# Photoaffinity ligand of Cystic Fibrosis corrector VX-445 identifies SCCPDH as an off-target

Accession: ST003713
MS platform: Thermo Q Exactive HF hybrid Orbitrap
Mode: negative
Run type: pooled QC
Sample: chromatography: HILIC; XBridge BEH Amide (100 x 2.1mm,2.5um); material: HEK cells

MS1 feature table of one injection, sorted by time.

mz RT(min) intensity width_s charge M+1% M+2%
343.092 9.75 5.9e4 7 1 13 -
134.047 9.78 1.5e5 11 - - -
112.985 9.79 2.2e5 17 - - -
100.933 9.80 1.2e5 2 - - -
319.044 9.82 4.4e4 12 - - -
347.004 9.83 5.7e4 5 - - -
133.014 9.84 1.2e5 4 - - -
100.933 9.85 1.2e5 3 - - -
373.102 9.88 4.0e4 5 1 17 -
112.985 9.89 2.1e5 12 - - -
100.933 9.91 1.2e5 4 - - -
134.047 9.91 7.4e4 3 - - -
449.153 9.93 5.6e4 5 1 20 -
261.109 9.93 9.1e4 6 - - -
133.014 9.95 9.7e4 3 - - -
194.924 9.95 3.1e4 18 - - -
355.065 9.95 3.1e4 4 - - -
146.923 9.96 7.1e4 22 - - -
782.063 9.96 3.6e4 5 1 32 -
760.081 9.97 2.2e5 7 - - -
192.928 9.97 6.7e4 25 - - -
730.092 9.97 5.5e4 6 1 25 -
133.013 9.97 1.0e5 1 - - -
116.928 9.98 2.4e5 1 - - -
112.936 9.98 1.3e5 3 - - -
761.084 9.98 6.3e4 6 - - -
711.093 9.98 4.6e4 3 2 52 -
662.605 9.98 5.8e4 4 - - -
73.569 9.98 9.0e4 5 - - -
116.928 10.00 2.3e5 3 - - -
193.926 10.01 1.1e5 16 - - -
134.046 10.01 8.4e4 4 - - -
91.931 10.01 3.4e4 15 - - -
100.933 10.02 1.7e5 8 - - -
290.968 10.02 3.5e4 6 - - -
320.040 10.02 3.3e4 5 - - -
134.027 10.03 4.5e4 6 - - -
884.172 10.03 9.3e4 5 1 40 13
323.983 10.03 3.6e4 7 - - -
133.013 10.04 1.7e5 5 - - -
134.046 10.04 7.9e4 2 - - -
116.928 10.05 2.4e5 2 - - -
320.985 10.05 4.6e4 5 1 18 -
147.921 10.05 4.1e4 14 - - -
443.128 10.05 5.0e4 4 - - -
149.936 10.05 1.1e5 16 - - -
106.041 10.05 8.1e4 1 - - -
341.019 10.05 4.3e4 8 - - -
112.985 10.06 2.0e5 2 - - -
243.042 10.06 8.0e4 8 - - -
481.091 10.06 3.7e4 4 1 21 -
357.000 10.07 5.8e4 9 - - -
133.013 10.10 1.1e5 1 - - -
100.933 10.11 1.5e5 3 - - -
133.014 10.14 9.1e4 11 - - -
106.041 10.15 1.1e5 1 - - -
90.010 10.15 6.3e4 35 - - -
112.985 10.15 2.0e5 2 - - -
100.933 10.16 1.1e5 7 - - -
112.985 10.18 2.1e5 4 - - -
533.106 10.20 6.0e4 6 1 19 -
112.985 10.23 2.1e5 7 - - -
96.960 10.24 7.1e4 10 - - -
338.067 10.24 9.1e4 5 1 11 -
216.928 10.25 3.8e4 10 - - -
164.956 10.26 3.4e4 12 - - -
445.053 10.26 3.3e4 5 - - -
96.960 10.28 1.0e5 3 - - -
558.065 10.33 8.4e4 8 1 23 -
392.906 10.33 3.2e4 4 - - -
340.946 10.34 3.6e4 5 - - -
235.926 10.34 1.5e5 5 - - -
264.927 10.34 5.1e4 4 - - -
614.901 10.34 3.6e4 4 - - -
225.897 10.34 3.3e4 3 - - -
99.926 10.34 5.0e4 5 - - -
207.931 10.34 4.2e4 4 - - -
289.949 10.35 1.5e5 4 1 26 30
307.907 10.35 7.2e4 6 - - -
304.909 10.35 4.7e4 7 - - -
78.959 10.35 2.2e5 2 - - -
502.918 10.35 9.4e4 5 - - -
501.921 10.35 7.5e4 6 - - -
226.966 10.35 5.5e4 8 - - -
192.939 10.35 5.2e4 9 - - -
306.909 10.35 4.3e4 7 - - -
742.802 10.35 3.7e4 3 - - -
616.900 10.35 3.4e4 3 - - -
387.941 10.36 1.9e5 7 - - -
500.920 10.36 1.3e5 5 - - -
129.936 10.36 8.5e4 9 - - -
262.930 10.36 8.3e4 4 - - -
278.925 10.36 7.9e4 8 1 29 40
388.937 10.36 1.7e5 6 1 32 15
244.964 10.36 4.1e4 6 - - -
503.919 10.37 3.7e4 6 - - -
112.985 10.37 1.6e5 3 - - -
131.984 10.37 1.5e5 9 - - -
164.944 10.37 1.4e5 10 - - -
102.988 10.37 8.9e4 5 1 13 17
288.937 10.37 6.7e4 8 1 22 18
148.949 10.37 5.8e4 9 1 16 -
175.968 10.37 5.5e4 6 - - -
120.954 10.37 4.0e4 8 - - -
78.959 10.38 2.0e5 5 - - -
106.041 10.38 1.1e5 1 - - -
86.994 10.38 8.4e4 8 - - -
90.010 10.38 7.1e4 23 - - -
246.960 10.38 3.9e4 6 - - -
427.499 10.39 4.5e4 3 - - -
70.999 10.40 4.7e4 7 - - -
336.521 10.40 2.1e5 4 2 31 -
173.926 10.40 1.6e5 9 - - -
210.950 10.40 1.5e5 10 - - -
144.923 10.40 1.1e5 14 - - -
393.512 10.40 8.4e4 4 2 61 -
371.010 10.40 5.6e4 3 2 63 -
405.496 10.40 4.7e4 3 2 40 -
431.477 10.40 3.8e4 2 - - -
506.877 10.40 3.3e4 4 - - -
617.060 10.41 1.7e5 4 2 62 -
788.031 10.41 6.8e4 5 1 50 53
404.496 10.41 6.6e4 4 2 69 -
726.015 10.41 6.5e4 5 - - -
396.490 10.41 6.5e4 4 2 50 -
392.895 10.41 6.3e4 4 - - -
666.046 10.41 4.0e4 4 1 50 -
428.000 10.41 3.3e4 3 2 80 -
151.520 10.41 3.1e4 5 - - -
120.944 10.41 7.7e4 4 - - -
166.932 10.42 1.2e5 5 - - -
370.508 10.42 9.0e4 4 1 39 -
430.478 10.42 3.8e4 5 - - -
393.896 10.42 3.5e4 4 - - -
337.521 10.42 3.8e4 4 - - -
330.877 10.42 3.1e4 3 - - -
165.935 10.42 1.1e5 5 - - -
136.939 10.42 8.8e4 5 - - -
194.927 10.42 8.0e4 4 - - -
97.959 10.42 5.5e4 5 - - -
262.912 10.42 3.7e4 5 - - -
262.903 10.43 6.4e4 4 1 17 20
704.044 10.43 5.8e4 4 - - -
101.933 10.43 3.9e4 11 - - -
78.959 10.44 2.2e5 2 - - -
158.986 10.44 6.5e4 3 - - -
115.920 10.44 7.6e4 14 - - -
99.926 10.44 6.2e4 8 - - -
107.025 10.44 4.4e4 6 - - -
160.982 10.46 1.5e5 2 - - -
134.046 10.46 8.0e4 14 - - -
349.054 10.47 3.7e4 6 - - -
100.933 10.47 2.3e5 4 - - -
78.959 10.49 2.2e5 1 - - -
112.985 10.50 1.7e5 1 - - -
248.078 10.50 3.5e4 17 - - -
112.985 10.52 1.6e5 2 - - -
130.983 10.52 2.3e5 1 - - -
160.982 10.52 3.4e4 3 - - -
115.920 10.53 6.1e4 1 - - -
106.041 10.54 5.4e4 17 - - -
134.047 10.54 6.5e4 2 - - -
107.025 10.54 4.4e4 5 - - -
112.985 10.55 1.7e5 1 - - -
115.920 10.56 5.8e4 2 - - -
90.010 10.58 5.7e4 2 - - -
116.928 10.59 2.3e5 2 - - -
100.933 10.59 1.1e5 3 - - -
115.920 10.59 4.8e4 2 - - -
78.959 10.60 2.2e5 10 - - -
134.047 10.61 6.3e4 4 - - -
107.025 10.61 4.8e4 5 - - -
112.985 10.61 1.8e5 3 - - -
100.933 10.62 1.0e5 2 - - -
90.010 10.63 5.6e4 2 - - -
100.933 10.65 1.1e5 6 - - -
116.928 10.65 2.3e5 3 - - -
115.920 10.65 5.0e4 12 - - -
112.985 10.66 1.9e5 3 - - -
78.959 10.67 2.3e5 5 - - -
90.010 10.67 5.6e4 4 - - -
116.928 10.68 2.1e5 2 - - -
96.960 10.70 1.8e5 3 - - -
116.928 10.71 2.1e5 2 - - -
90.010 10.71 5.8e4 1 - - -
112.985 10.72 2.0e5 5 - - -
196.894 10.74 5.9e4 22 - - -
96.960 10.74 1.6e5 2 - - -
587.032 10.74 5.0e4 8 1 23 -
134.047 10.75 6.4e4 9 - - -
78.959 10.76 2.4e5 6 - - -
425.081 10.76 1.2e5 6 1 19 -
90.010 10.76 5.9e4 3 - - -
104.025 10.76 4.4e4 43 - - -
685.008 10.77 3.4e4 8 1 20 -
96.960 10.77 1.4e5 4 - - -
350.103 10.77 3.8e4 6 - - -
231.932 10.78 6.4e4 26 - - -
112.985 10.82 2.0e5 1 - - -
78.959 10.82 2.4e5 3 - - -
112.985 10.86 2.0e5 1 - - -
78.959 10.86 2.3e5 7 - - -
536.070 10.86 3.6e4 5 - - -
90.010 10.87 5.7e4 8 - - -
107.025 10.87 4.7e4 13 - - -
90.010 10.89 5.6e4 1 - - -
116.928 10.90 2.0e5 4 - - -
100.933 10.90 8.6e4 2 - - -
90.010 10.91 6.1e4 1 - - -
194.946 10.92 5.1e4 27 - - -
353.005 10.93 8.1e4 6 - - -
588.076 10.94 1.6e5 6 1 21 6
90.010 10.94 5.9e4 2 - - -
633.129 10.97 5.2e4 6 1 27 -
90.010 10.97 5.6e4 2 - - -
709.124 10.97 4.4e4 6 - - -
133.014 10.97 4.0e4 25 - - -
111.008 10.97 3.2e4 2 - - -
78.959 10.98 2.2e5 2 - - -
134.047 10.98 6.5e4 14 - - -
195.051 10.98 4.5e4 29 - - -
100.933 10.98 7.2e4 5 - - -
116.928 11.00 1.7e5 2 - - -
134.047 11.03 6.1e4 2 - - -
78.959 11.03 2.2e5 3 - - -
524.938 11.03 4.4e4 72 - - -
402.995 11.04 1.0e5 35 - - -
427.025 11.04 3.3e4 48 - - -
78.959 11.05 2.2e5 1 - - -
112.985 11.05 1.9e5 6 - - -
134.047 11.06 6.0e4 2 - - -
112.985 11.08 1.8e5 2 - - -
100.933 11.09 6.7e4 3 - - -
118.966 11.12 7.1e4 3 - - -
174.946 11.12 3.3e4 3 - - -
100.933 11.12 8.3e4 3 - - -
90.010 11.14 6.1e4 9 - - -
118.965 11.15 8.4e4 2 - - -
440.838 11.15 5.0e4 9 - - -
176.960 11.15 6.1e4 10 - - -
107.025 11.15 5.1e4 3 - - -
173.926 11.15 3.6e4 7 - - -
116.928 11.16 1.3e5 2 - - -
178.948 11.16 1.2e5 10 - - -
100.933 11.16 9.3e4 3 - - -
208.917 11.16 5.0e4 17 - - -
118.965 11.16 9.3e4 2 - - -
106.041 11.16 6.9e4 1 - - -
134.046 11.16 6.6e4 10 - - -
90.010 11.16 6.0e4 2 - - -
226.927 11.16 1.0e5 20 - - -
100.933 11.16 9.3e4 1 - - -
164.927 11.16 5.4e4 17 - - -
372.902 11.16 5.0e4 13 - - -
116.928 11.16 1.4e5 3 - - -
434.872 11.16 1.1e5 7 1 11 -
310.880 11.16 7.1e4 14 - - -
564.831 11.16 4.9e4 6 - - -
502.860 11.16 3.7e4 8 - - -
112.985 11.17 1.8e5 6 1 4 -
90.010 11.19 5.3e4 1 - - -
118.965 11.19 7.2e4 4 - - -
106.041 11.20 4.7e4 2 - - -
100.933 11.20 8.3e4 3 - - -
242.944 11.20 3.7e4 47 - - -
90.010 11.21 5.9e4 1 - - -
107.025 11.21 5.1e4 6 - - -
106.041 11.22 5.5e4 3 - - -
116.928 11.22 1.4e5 1 - - -
112.985 11.23 1.9e5 3 - - -
78.959 11.25 1.8e5 2 - - -
116.928 11.25 1.4e5 2 - - -
100.933 11.25 6.4e4 2 - - -
134.046 11.27 6.3e4 1 - - -
100.933 11.27 6.3e4 1 - - -
90.010 11.27 5.8e4 4 - - -
118.966 11.27 4.4e4 14 - - -
107.025 11.27 4.4e4 1 - - -
116.928 11.28 1.6e5 1 - - -
78.959 11.28 1.9e5 2 - - -
107.025 11.28 4.7e4 1 - - -
338.989 11.29 1.5e5 10 1 8 4
100.933 11.29 6.0e4 1 - - -
134.047 11.31 6.2e4 3 - - -
107.025 11.32 4.7e4 9 - - -
78.959 11.33 1.9e5 2 - - -
109.040 11.33 3.7e4 6 - - -
100.933 11.33 6.0e4 5 - - -
112.985 11.34 2.0e5 5 - - -
90.010 11.36 6.2e4 6 - - -
134.047 11.36 6.2e4 2 - - -
112.985 11.36 1.8e5 2 - - -
116.928 11.36 1.6e5 6 - - -
742.071 11.37 4.1e4 8 1 28 -
78.959 11.37 2.0e5 3 - - -
134.047 11.38 6.7e4 4 - - -
100.933 11.39 6.4e4 5 - - -
604.071 11.40 2.0e5 6 - - -
605.075 11.41 4.3e4 6 - - -
116.928 11.44 1.7e5 3 - - -
547.958 11.45 1.1e5 293 - - -
112.985 11.46 2.0e5 8 - - -
116.928 11.46 1.5e5 2 - - -
90.010 11.46 6.4e4 6 - - -
107.025 11.50 4.6e4 5 - - -
104.025 11.50 4.1e4 5 - - -
116.928 11.51 1.6e5 2 - - -
100.933 11.51 5.4e4 4 - - -
134.047 11.52 6.5e4 7 - - -
106.041 11.52 5.5e4 11 - - -
132.867 11.53 3.3e4 34 - - -
78.959 11.54 1.9e5 2 - - -
116.928 11.54 1.6e5 2 - - -
100.933 11.55 4.9e4 1 - - -
104.025 11.55 4.0e4 1 - - -
90.010 11.55 6.1e4 2 - - -
106.041 11.56 5.2e4 6 - - -
112.985 11.57 1.9e5 2 - - -
100.933 11.57 5.1e4 14 - - -
116.928 11.57 1.5e5 2 - - -
369.000 11.57 3.3e4 15 - - -
134.047 11.57 6.4e4 3 - - -
112.985 11.58 1.9e5 1 - - -
95.025 11.59 3.1e4 11 - - -
107.025 11.61 4.8e4 10 - - -
104.025 11.61 3.6e4 3 - - -
116.928 11.63 1.5e5 1 - - -
78.959 11.63 1.8e5 1 - - -
104.025 11.64 4.1e4 2 - - -
112.985 11.64 1.9e5 2 - - -
78.959 11.64 1.8e5 1 - - -
116.928 11.64 1.5e5 2 - - -
134.047 11.64 6.6e4 3 - - -
106.041 11.65 5.7e4 2 1 8 -
78.959 11.66 1.7e5 1 - - -
104.025 11.66 3.6e4 1 - - -
116.928 11.67 1.5e5 1 - - -
104.025 11.68 4.1e4 1 - - -
116.928 11.69 1.5e5 5 - - -
107.025 11.70 4.9e4 1 - - -
90.010 11.70 6.0e4 10 - - -
104.025 11.70 3.9e4 3 - - -
78.959 11.70 1.8e5 4 - - -
134.047 11.71 6.5e4 3 1 9 -
112.985 11.73 1.9e5 5 - - -
107.025 11.73 5.1e4 10 - - -
78.959 11.74 1.8e5 1 - - -
134.046 11.74 6.6e4 2 - - -
90.010 11.74 5.8e4 2 - - -
78.959 11.75 1.8e5 2 - - -
116.928 11.75 1.5e5 2 - - -
121.040 11.75 3.3e4 102 - - -
248.910 11.76 3.5e4 93 - - -
104.025 11.77 4.1e4 2 - - -
134.047 11.78 6.6e4 3 - - -
78.959 11.79 1.7e5 1 - - -
90.010 11.79 5.8e4 4 - - -
116.928 11.80 1.6e5 2 - - -
112.985 11.80 2.0e5 3 - - -
104.025 11.82 4.3e4 6 - - -
132.867 11.83 4.0e4 15 - - -
78.959 11.86 1.8e5 3 - - -
338.989 11.87 1.4e5 9 1 8 2
112.985 11.89 1.9e5 1 - - -
116.928 11.89 1.5e5 4 - - -
91.030 11.90 3.2e4 3 - - -
134.047 11.90 6.2e4 2 - - -
112.985 11.91 1.9e5 1 - - -
112.985 11.92 1.9e5 2 - - -
134.047 11.93 6.6e4 2 1 8 -
104.025 11.94 4.3e4 6 - - -
78.959 11.94 1.8e5 5 - - -
100.933 11.94 4.8e4 2 - - -
109.040 11.94 3.9e4 26 - - -
134.047 11.96 6.0e4 1 - - -
132.867 11.96 3.7e4 10 - - -
112.985 11.97 2.0e5 2 - - -
116.928 11.98 1.6e5 8 - - -
90.010 11.98 6.3e4 11 - - -
106.041 11.98 5.8e4 6 - - -
112.985 11.99 1.9e5 1 - - -
134.047 11.99 6.8e4 3 - - -
78.959 12.00 1.7e5 3 - - -
100.933 12.04 4.9e4 4 - - -
132.867 12.06 3.9e4 2 - - -
112.985 12.06 2.0e5 5 - - -
78.959 12.06 1.7e5 1 - - -
134.046 12.06 7.0e4 1 - - -
116.928 12.08 1.4e5 2 - - -
100.933 12.10 4.3e4 2 - - -
78.959 12.11 1.8e5 3 - - -
106.041 12.11 6.0e4 8 - - -
90.010 12.11 5.6e4 3 - - -
107.025 12.11 5.1e4 17 - - -
116.928 12.11 1.5e5 1 - - -
104.025 12.12 4.5e4 5 - - -
112.985 12.12 2.2e5 3 - - -
78.959 12.12 1.8e5 2 - - -
134.046 12.12 6.7e4 2 - - -
109.040 12.12 4.0e4 10 - - -
